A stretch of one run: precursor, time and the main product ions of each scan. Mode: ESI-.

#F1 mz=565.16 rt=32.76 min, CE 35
tall | 271.02
medium | 271.98; 445.02

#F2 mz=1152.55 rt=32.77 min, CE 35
tall | 1106.25

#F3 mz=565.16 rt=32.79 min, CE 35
tall | 270.98
medium | 271.98; 445.02

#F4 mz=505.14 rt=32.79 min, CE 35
tall | 343.03
medium | 161.01; 180.99; 322.98; 344.01

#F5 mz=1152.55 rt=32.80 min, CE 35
tall | 1106.24

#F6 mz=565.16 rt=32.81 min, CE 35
tall | 271.01
medium | 272.11; 445.07

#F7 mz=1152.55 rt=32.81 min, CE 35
tall | 1106.23

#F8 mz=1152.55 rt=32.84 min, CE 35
tall | 1106.19

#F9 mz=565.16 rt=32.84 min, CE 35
tall | 270.98
medium | 272.08; 444.99

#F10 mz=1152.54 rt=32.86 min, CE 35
tall | 1106.19

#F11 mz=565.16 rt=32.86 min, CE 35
tall | 271.02
medium | 271.97; 445.03

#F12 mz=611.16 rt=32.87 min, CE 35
tall | 286.95; 301.01; 475.01
medium | 299.96; 302.06; 343.09; 449.11; 476.09; 563.77; 565.02; 566.04; 589.15; 591.10; 593.18

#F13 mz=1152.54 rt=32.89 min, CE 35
tall | 1106.22

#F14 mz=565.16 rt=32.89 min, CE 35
tall | 270.95
medium | 271.95; 444.98

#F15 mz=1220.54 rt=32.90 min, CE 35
tall | 1174.12

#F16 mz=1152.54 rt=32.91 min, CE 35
tall | 1106.24

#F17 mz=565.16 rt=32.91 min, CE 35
tall | 270.97
medium | 272.08; 445.06

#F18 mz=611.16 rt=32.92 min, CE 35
tall | 301.01
medium | 218.95; 285.06; 287.02; 300.01; 302.03; 343.09; 475.15; 484.91; 529.55; 565.14; 566.07; 566.94; 593.15

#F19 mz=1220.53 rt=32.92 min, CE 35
tall | 1174.08

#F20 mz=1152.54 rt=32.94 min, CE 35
tall | 1106.24

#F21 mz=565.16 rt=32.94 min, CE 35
tall | 271.02
medium | 271.98; 445.10

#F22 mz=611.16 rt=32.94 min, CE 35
tall | 300.13; 300.98
medium | 284.91; 286.92; 302.04; 343.07; 448.97; 475.03; 551.23; 564.76; 565.41; 589.40; 591.22; 593.24

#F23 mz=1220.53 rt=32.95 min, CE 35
tall | 1174.11

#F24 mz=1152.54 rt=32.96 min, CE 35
tall | 1106.22

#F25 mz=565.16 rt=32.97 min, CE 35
tall | 270.96
medium | 272.01; 445.04

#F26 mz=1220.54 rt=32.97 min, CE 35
tall | 1174.13

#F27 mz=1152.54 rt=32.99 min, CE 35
tall | 1106.24

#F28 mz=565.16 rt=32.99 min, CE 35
tall | 271.00
medium | 272.07; 445.03

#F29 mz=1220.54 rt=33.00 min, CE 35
tall | 1174.10

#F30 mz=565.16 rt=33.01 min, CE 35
tall | 270.97
medium | 272.00; 445.04

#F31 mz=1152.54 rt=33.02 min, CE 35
tall | 1106.25

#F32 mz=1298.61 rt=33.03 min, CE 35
tall | 1252.36

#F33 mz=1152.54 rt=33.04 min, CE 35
tall | 1106.23

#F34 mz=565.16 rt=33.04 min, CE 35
tall | 271.03
medium | 272.01; 445.04

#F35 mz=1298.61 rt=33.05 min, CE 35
tall | 1252.24

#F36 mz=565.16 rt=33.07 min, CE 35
tall | 271.04
medium | 272.00; 445.07

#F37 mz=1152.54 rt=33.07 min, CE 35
tall | 1106.21

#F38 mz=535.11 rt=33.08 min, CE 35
tall | 491.02
medium | 286.99

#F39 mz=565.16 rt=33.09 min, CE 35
tall | 271.05
medium | 272.01; 445.03

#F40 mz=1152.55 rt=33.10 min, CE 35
tall | 1106.28

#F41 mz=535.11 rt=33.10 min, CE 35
tall | 491.05
medium | 287.12

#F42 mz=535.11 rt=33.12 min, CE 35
tall | 491.00
medium | 287.04

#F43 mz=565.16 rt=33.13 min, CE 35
tall | 270.94
medium | 272.00; 445.08

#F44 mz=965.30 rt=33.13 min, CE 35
tall | 741.09; 742.13
medium | 609.16; 663.19; 723.13; 724.22; 903.10; 904.24; 905.14; 906.10; 947.14; 948.21
short | 301.04

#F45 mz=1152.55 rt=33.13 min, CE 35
tall | 1106.23

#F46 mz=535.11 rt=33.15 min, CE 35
tall | 491.03
short | 287.13

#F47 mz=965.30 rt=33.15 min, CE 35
tall | 741.10
medium | 609.10; 663.18; 723.10; 724.18; 742.20; 903.12; 904.17; 905.13; 906.14; 947.13; 948.13

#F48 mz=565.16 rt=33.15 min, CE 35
tall | 270.97
medium | 272.03; 445.03

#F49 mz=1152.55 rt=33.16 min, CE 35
tall | 1106.25

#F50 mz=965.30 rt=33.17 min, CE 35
tall | 741.09; 742.19
medium | 609.11; 663.16; 723.07; 724.16; 903.16; 905.19; 906.22; 947.07; 948.07
short | 904.25

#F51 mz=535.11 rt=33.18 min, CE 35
tall | 491.03
medium | 287.03

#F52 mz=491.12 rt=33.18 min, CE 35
tall | 286.94
medium | 287.96

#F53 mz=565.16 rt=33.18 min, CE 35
tall | 270.98
medium | 271.97; 445.05

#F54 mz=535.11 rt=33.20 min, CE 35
tall | 491.00
medium | 287.03

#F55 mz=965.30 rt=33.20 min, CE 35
tall | 741.06; 742.07
medium | 609.13; 663.14; 723.12; 724.04; 903.11; 904.30; 905.12; 906.18; 947.08; 948.09
short | 301.08

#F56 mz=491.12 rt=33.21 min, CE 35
tall | 287.02
medium | 287.96

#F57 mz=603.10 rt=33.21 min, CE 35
tall | 556.74
medium | 512.88; 558.93; 565.07
short | 566.07

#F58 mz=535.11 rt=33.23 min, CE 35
tall | 491.03
medium | 287.07

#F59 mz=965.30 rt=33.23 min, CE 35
tall | 741.07; 742.03
medium | 609.06; 723.09; 724.07; 903.10; 904.17; 905.17; 906.11; 947.08; 948.08
short | 301.06

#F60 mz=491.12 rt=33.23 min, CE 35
tall | 286.94
medium | 288.02

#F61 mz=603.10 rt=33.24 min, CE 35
tall | 556.76
medium | 558.96; 565.17

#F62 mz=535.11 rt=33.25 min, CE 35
tall | 491.03
medium | 287.01

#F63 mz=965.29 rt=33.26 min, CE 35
tall | 741.09; 742.15
medium | 609.01; 663.16; 723.04; 724.12; 903.10; 904.23; 905.15; 906.25; 947.06; 948.08
short | 301.03

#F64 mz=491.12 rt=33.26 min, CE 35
tall | 286.98
medium | 288.07

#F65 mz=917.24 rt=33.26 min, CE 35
tall | 741.08; 742.05
medium | 723.13; 755.04
short | 724.11

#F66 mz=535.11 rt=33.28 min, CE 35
tall | 491.00
short | 287.00

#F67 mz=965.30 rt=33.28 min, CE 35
tall | 741.12
medium | 609.03; 723.07; 724.13; 742.17; 903.09; 904.34; 905.21; 906.14; 947.05; 948.16
short | 301.14; 663.18

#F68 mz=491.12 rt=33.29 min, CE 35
tall | 286.99
medium | 288.03

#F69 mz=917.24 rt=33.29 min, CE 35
tall | 741.10; 742.08
medium | 723.06; 755.14
short | 724.15

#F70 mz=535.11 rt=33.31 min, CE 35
tall | 490.98
medium | 287.11

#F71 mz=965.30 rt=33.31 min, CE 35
tall | 741.05
medium | 663.21; 723.11; 724.16; 742.06; 903.09; 904.36; 905.21; 906.15; 947.07; 948.18
short | 609.11

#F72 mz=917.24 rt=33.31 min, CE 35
tall | 741.07
medium | 723.08; 724.12; 742.10; 755.12

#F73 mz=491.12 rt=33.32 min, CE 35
tall | 286.98
medium | 288.02

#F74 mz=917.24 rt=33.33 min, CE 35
tall | 741.08; 742.07
medium | 723.09; 724.19; 755.13

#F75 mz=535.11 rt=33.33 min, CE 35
tall | 490.99
short | 287.02

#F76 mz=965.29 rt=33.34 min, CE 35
tall | 741.10; 742.10
medium | 300.98; 609.16; 663.13; 723.09; 724.18; 903.16; 904.31; 905.12; 906.20; 947.12; 948.25

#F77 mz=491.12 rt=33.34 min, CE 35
tall | 287.00
medium | 288.11

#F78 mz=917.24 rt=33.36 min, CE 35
tall | 741.09; 742.07
medium | 723.10; 724.16
short | 755.13

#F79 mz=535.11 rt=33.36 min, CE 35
tall | 490.99
medium | 286.96

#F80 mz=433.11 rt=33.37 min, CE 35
tall | 271.00
medium | 272.07

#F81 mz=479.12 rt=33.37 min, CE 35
tall | 432.97
short | 315.14; 434.12

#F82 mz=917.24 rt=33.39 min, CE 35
tall | 741.09
medium | 723.05; 724.06; 742.09; 755.07

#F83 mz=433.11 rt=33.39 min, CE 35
tall | 271.01
medium | 271.99

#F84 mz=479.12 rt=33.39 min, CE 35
tall | 432.98

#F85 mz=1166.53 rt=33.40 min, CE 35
tall | 1120.16

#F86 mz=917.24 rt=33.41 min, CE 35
tall | 741.05
medium | 723.11; 742.06; 755.08
short | 724.17

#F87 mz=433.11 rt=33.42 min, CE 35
tall | 270.99
medium | 272.00

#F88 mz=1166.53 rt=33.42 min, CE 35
tall | 1120.27

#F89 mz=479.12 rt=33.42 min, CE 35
tall | 432.96

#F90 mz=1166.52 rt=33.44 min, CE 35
tall | 1120.23

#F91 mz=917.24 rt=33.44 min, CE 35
tall | 741.10; 742.07
medium | 723.03; 724.08; 755.11

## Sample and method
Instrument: Thermo Scientific LTQ FT
Repository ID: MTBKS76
